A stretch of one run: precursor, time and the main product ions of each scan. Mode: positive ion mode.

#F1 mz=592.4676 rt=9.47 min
| peak | m/z (Th) | height |
| --- | --- | --- |
| 1 | 85.032 | 53 |
| 2 | 86.100 | 52 |
| 3 | 96.092 | 90 |
| 4 | 104.111 | 813 |
| 5 | 125.004 | 70 |
| 6 | 183.002 | 46 |
| 7 | 184.074 | 999 |
| 8 | 270.156 | 85 |
| 9 | 286.168 | 42 |
| 10 | 295.204 | 65 |
| 11 | 304.147 | 82 |
| 12 | 311.321 | 80 |
| 13 | 390.391 | 61 |
| 14 | 399.190 | 48 |
| 15 | 419.234 | 85 |
| 16 | 522.436 | 45 |
| 17 | 531.366 | 67 |
| 18 | 590.456 | 55 |
| 19 | 592.474 | 630 |

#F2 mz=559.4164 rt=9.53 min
| peak | m/z (Th) | height |
| --- | --- | --- |
| 1 | 149.134 | 72 |
| 2 | 170.056 | 75 |
| 3 | 176.951 | 33 |
| 4 | 177.089 | 999 |
| 5 | 179.035 | 36 |
| 6 | 181.086 | 37 |
| 7 | 190.131 | 36 |
| 8 | 191.106 | 80 |
| 9 | 193.118 | 334 |
| 10 | 194.121 | 62 |
| 11 | 195.065 | 44 |
| 12 | 199.096 | 51 |
| 13 | 221.109 | 51 |
| 14 | 237.145 | 32 |
| 15 | 249.107 | 51 |
| 16 | 281.174 | 195 |
| 17 | 309.196 | 105 |
| 18 | 311.242 | 59 |
| 19 | 311.296 | 58 |
| 20 | 337.232 | 95 |
| 21 | 338.237 | 50 |
| 22 | 413.287 | 114 |
| 23 | 431.349 | 42 |
| 24 | 441.311 | 62 |
| 25 | 442.309 | 55 |

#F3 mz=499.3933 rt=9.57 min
| peak | m/z (Th) | height |
| --- | --- | --- |
| 1 | 97.102 | 68 |
| 2 | 121.102 | 74 |
| 3 | 129.075 | 57 |
| 4 | 137.133 | 79 |
| 5 | 285.230 | 58 |
| 6 | 295.162 | 78 |
| 7 | 339.285 | 86 |
| 8 | 470.267 | 57 |
| 9 | 499.392 | 999 |

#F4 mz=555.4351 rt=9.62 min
| peak | m/z (Th) | height |
| --- | --- | --- |
| 1 | 96.082 | 64 |
| 2 | 139.116 | 40 |
| 3 | 151.136 | 52 |
| 4 | 157.091 | 38 |
| 5 | 163.111 | 64 |
| 6 | 175.085 | 41 |
| 7 | 175.118 | 43 |
| 8 | 179.108 | 83 |
| 9 | 181.122 | 495 |
| 10 | 182.125 | 78 |
| 11 | 193.086 | 48 |
| 12 | 208.134 | 275 |
| 13 | 210.139 | 51 |
| 14 | 216.104 | 55 |
| 15 | 226.145 | 41 |
| 16 | 227.144 | 40 |
| 17 | 234.114 | 74 |
| 18 | 236.127 | 999 |
| 19 | 237.130 | 181 |
| 20 | 238.132 | 52 |
| 21 | 239.125 | 48 |
| 22 | 252.118 | 56 |
| 23 | 254.133 | 143 |
| 24 | 311.292 | 50 |
| 25 | 320.321 | 68 |
| 26 | 395.316 | 38 |
| 27 | 446.249 | 101 |
| 28 | 456.330 | 39 |

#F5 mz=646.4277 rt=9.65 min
| peak | m/z (Th) | height |
| --- | --- | --- |
| 1 | 91.057 | 73 |
| 2 | 126.095 | 65 |
| 3 | 188.140 | 58 |
| 4 | 199.126 | 53 |
| 5 | 217.112 | 62 |
| 6 | 234.145 | 107 |
| 7 | 236.162 | 69 |
| 8 | 247.162 | 88 |
| 9 | 253.221 | 58 |
| 10 | 262.136 | 57 |
| 11 | 280.154 | 120 |
| 12 | 282.271 | 60 |
| 13 | 284.147 | 59 |
| 14 | 299.161 | 63 |
| 15 | 363.230 | 55 |
| 16 | 376.220 | 58 |
| 17 | 396.293 | 60 |
| 18 | 417.212 | 55 |
| 19 | 474.269 | 93 |
| 20 | 475.290 | 54 |
| 21 | 477.381 | 57 |
| 22 | 514.291 | 84 |
| 23 | 526.388 | 73 |
| 24 | 534.290 | 61 |
| 25 | 584.409 | 60 |
| 26 | 586.405 | 356 |
| 27 | 587.414 | 158 |
| 28 | 646.432 | 999 |

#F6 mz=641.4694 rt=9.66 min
| peak | m/z (Th) | height |
| --- | --- | --- |
| 1 | 123.047 | 68 |
| 2 | 152.117 | 72 |
| 3 | 163.153 | 114 |
| 4 | 188.141 | 256 |
| 5 | 190.125 | 85 |
| 6 | 190.160 | 130 |
| 7 | 207.137 | 96 |
| 8 | 216.142 | 193 |
| 9 | 218.139 | 107 |
| 10 | 223.099 | 78 |
| 11 | 234.147 | 403 |
| 12 | 242.169 | 142 |
| 13 | 244.135 | 121 |
| 14 | 262.144 | 185 |
| 15 | 263.145 | 69 |
| 16 | 278.135 | 79 |
| 17 | 279.143 | 80 |
| 18 | 279.165 | 80 |
| 19 | 280.153 | 999 |
| 20 | 281.154 | 287 |
| 21 | 282.136 | 116 |
| 22 | 298.165 | 978 |
| 23 | 299.170 | 191 |
| 24 | 340.217 | 108 |
| 25 | 410.295 | 71 |
| 26 | 568.418 | 78 |
| 27 | 582.443 | 81 |
| 28 | 585.447 | 71 |

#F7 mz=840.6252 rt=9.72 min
| peak | m/z (Th) | height |
| --- | --- | --- |
| 1 | 120.090 | 53 |
| 2 | 146.978 | 34 |
| 3 | 177.158 | 43 |
| 4 | 184.073 | 999 |
| 5 | 185.083 | 78 |
| 6 | 364.296 | 52 |
| 7 | 383.150 | 51 |
| 8 | 493.478 | 45 |
| 9 | 577.497 | 34 |
| 10 | 579.526 | 35 |
| 11 | 652.523 | 50 |
| 12 | 653.542 | 150 |
| 13 | 654.539 | 75 |
| 14 | 655.563 | 88 |
| 15 | 656.561 | 41 |
| 16 | 659.601 | 55 |
| 17 | 696.629 | 37 |
| 18 | 777.544 | 49 |
| 19 | 780.522 | 80 |
| 20 | 780.638 | 40 |
| 21 | 781.511 | 33 |
| 22 | 785.531 | 33 |
| 23 | 786.577 | 48 |
| 24 | 824.641 | 33 |
| 25 | 836.632 | 55 |
| 26 | 836.687 | 37 |
| 27 | 837.615 | 45 |
| 28 | 838.637 | 124 |

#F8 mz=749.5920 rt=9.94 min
| peak | m/z (Th) | height |
| --- | --- | --- |
| 1 | 91.060 | 19 |
| 2 | 111.119 | 20 |
| 3 | 125.002 | 15 |
| 4 | 164.012 | 24 |
| 5 | 184.074 | 999 |
| 6 | 185.077 | 102 |
| 7 | 213.161 | 16 |
| 8 | 247.241 | 21 |
| 9 | 265.247 | 18 |
| 10 | 308.291 | 16 |
| 11 | 341.304 | 14 |
| 12 | 361.277 | 108 |
| 13 | 362.277 | 27 |
| 14 | 364.262 | 21 |
| 15 | 385.275 | 24 |
| 16 | 387.288 | 22 |
| 17 | 389.306 | 94 |
| 18 | 390.303 | 19 |
| 19 | 392.291 | 44 |
| 20 | 414.286 | 19 |
| 21 | 605.548 | 217 |
| 22 | 606.553 | 131 |
| 23 | 607.503 | 15 |
| 24 | 607.557 | 44 |
| 25 | 609.521 | 21 |
| 26 | 611.547 | 47 |
| 27 | 746.598 | 49 |
| 28 | 747.606 | 33 |

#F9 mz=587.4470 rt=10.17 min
| peak | m/z (Th) | height |
| --- | --- | --- |
| 1 | 177.090 | 999 |
| 2 | 178.094 | 126 |
| 3 | 193.048 | 32 |
| 4 | 193.121 | 289 |
| 5 | 194.127 | 44 |
| 6 | 207.134 | 68 |
| 7 | 211.055 | 78 |
| 8 | 213.065 | 39 |
| 9 | 221.111 | 76 |
| 10 | 237.143 | 85 |
| 11 | 267.127 | 100 |
| 12 | 284.314 | 34 |
| 13 | 309.202 | 124 |
| 14 | 310.207 | 65 |
| 15 | 337.225 | 47 |
| 16 | 337.311 | 33 |
| 17 | 338.240 | 75 |
| 18 | 441.325 | 113 |
| 19 | 442.328 | 52 |
| 20 | 443.330 | 46 |
| 21 | 469.348 | 51 |
| 22 | 470.351 | 29 |
| 23 | 486.305 | 26 |

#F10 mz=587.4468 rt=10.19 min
| peak | m/z (Th) | height |
| --- | --- | --- |
| 1 | 86.099 | 83 |
| 2 | 165.090 | 68 |
| 3 | 177.088 | 999 |
| 4 | 178.091 | 232 |
| 5 | 193.119 | 131 |
| 6 | 211.062 | 74 |
| 7 | 244.122 | 55 |
| 8 | 265.182 | 74 |
| 9 | 267.120 | 83 |
| 10 | 281.160 | 127 |
| 11 | 297.204 | 193 |
| 12 | 309.200 | 224 |
| 13 | 341.323 | 54 |
| 14 | 391.284 | 58 |
| 15 | 441.317 | 64 |
| 16 | 538.538 | 66 |
| 17 | 569.434 | 74 |

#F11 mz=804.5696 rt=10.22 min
| peak | m/z (Th) | height |
| --- | --- | --- |
| 1 | 98.106 | 34 |
| 2 | 123.088 | 58 |
| 3 | 146.984 | 201 |
| 4 | 147.138 | 48 |
| 5 | 184.075 | 999 |
| 6 | 185.079 | 220 |
| 7 | 215.181 | 33 |
| 8 | 361.260 | 79 |
| 9 | 361.292 | 82 |
| 10 | 368.268 | 31 |
| 11 | 489.213 | 41 |
| 12 | 522.245 | 33 |
| 13 | 527.328 | 44 |
| 14 | 598.483 | 42 |
| 15 | 603.525 | 106 |
| 16 | 621.506 | 32 |
| 17 | 622.489 | 42 |
| 18 | 623.493 | 45 |
| 19 | 625.509 | 115 |
| 20 | 626.506 | 31 |
| 21 | 627.507 | 34 |
| 22 | 660.546 | 36 |
| 23 | 745.480 | 82 |
| 24 | 747.539 | 42 |
| 25 | 748.486 | 46 |
| 26 | 749.505 | 200 |
| 27 | 789.625 | 32 |
| 28 | 800.640 | 57 |

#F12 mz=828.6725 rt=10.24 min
| peak | m/z (Th) | height |
| --- | --- | --- |
| 1 | 143.082 | 61 |
| 2 | 159.124 | 70 |
| 3 | 175.134 | 69 |
| 4 | 184.074 | 999 |
| 5 | 185.077 | 103 |
| 6 | 188.012 | 63 |
| 7 | 247.247 | 44 |
| 8 | 281.164 | 43 |
| 9 | 307.972 | 49 |
| 10 | 309.267 | 50 |
| 11 | 361.338 | 42 |
| 12 | 429.275 | 44 |
| 13 | 631.607 | 68 |
| 14 | 647.511 | 47 |
| 15 | 648.491 | 51 |
| 16 | 768.512 | 46 |
| 17 | 771.469 | 60 |
| 18 | 771.505 | 58 |
| 19 | 772.535 | 45 |
| 20 | 825.525 | 52 |
| 21 | 826.576 | 51 |
| 22 | 826.663 | 127 |
| 23 | 828.667 | 54 |

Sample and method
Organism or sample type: Homo sapiens
MS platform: maXis
Preparation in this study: Sputum extracted with ethyl acetate then methanol, diluted in methanol with ampicillin internal standard; Bruker maXis Impact II LC-MS/MS, Kinetex C18 UPLC column, 14 min water-acetonitrile gradient.
Method: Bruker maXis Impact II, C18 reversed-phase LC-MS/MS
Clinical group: cystic fibrosis
Material: sputum
Extract: ethyl acetate and methanol
Data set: Longitudinal CF Sputum Samples
Tags: Cystic Fibrosis
MassIVE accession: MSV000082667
